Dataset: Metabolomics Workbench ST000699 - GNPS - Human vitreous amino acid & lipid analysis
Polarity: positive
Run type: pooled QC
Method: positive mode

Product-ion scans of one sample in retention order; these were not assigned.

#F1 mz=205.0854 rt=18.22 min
[83.9978, 170]
[84.9936, 999]
[95.0879, 130]
[101.0056, 45]
[102.0088, 90]
[102.9682, 361]
[103.0061, 587]
[103.9789, 136]
[119.9758, 146]
[122.9599, 198]
[127.0196, 201]
[145.0081, 563]
[145.0231, 161]
[145.0543, 537]
[161.1066, 94]
[163.0206, 114]
[163.0679, 673]
[163.1089, 227]
[163.9689, 285]

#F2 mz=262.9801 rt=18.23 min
[82.9958, 305]
[98.9732, 113]
[101.0082, 604]
[101.9717, 137]
[102.9688, 70]
[103.0033, 40]
[104.9919, 343]
[119.0181, 159]
[121.0246, 33]
[143.0171, 498]
[143.0378, 32]
[143.0531, 180]
[143.0631, 71]
[160.9987, 88]
[161.0295, 291]
[161.0688, 166]
[161.9922, 25]
[162.0021, 94]
[180.9767, 119]
[202.9672, 42]
[203.0039, 42]
[203.0375, 281]
[203.0741, 239]
[203.1017, 28]
[203.1125, 179]
[220.9777, 44]
[221.0858, 29]
[222.0048, 77]
[222.0406, 44]
[262.9798, 999]

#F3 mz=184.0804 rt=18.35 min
[82.9994, 815]
[84.0829, 51]
[101.0083, 999]
[111.0044, 59]
[119.0174, 228]
[122.0954, 46]
[124.0240, 748]
[142.0355, 168]
[143.0166, 125]
[143.0565, 227]
[161.0303, 35]
[161.0667, 115]
[184.0833, 38]

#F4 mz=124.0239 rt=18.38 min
[64.0162, 31]
[64.0241, 31]
[64.9283, 230]
[80.0489, 186]
[82.9980, 999]
[101.0075, 372]
[101.0172, 117]
[105.9539, 40]
[119.0199, 212]
[124.0247, 87]

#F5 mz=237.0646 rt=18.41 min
[54.9880, 30]
[98.9755, 999]
[116.9858, 43]
[136.9242, 38]
[158.9955, 599]
[159.0318, 216]
[177.0051, 177]
[177.0441, 54]
[219.0148, 69]
[219.0545, 96]
[219.0881, 46]
[237.0684, 37]
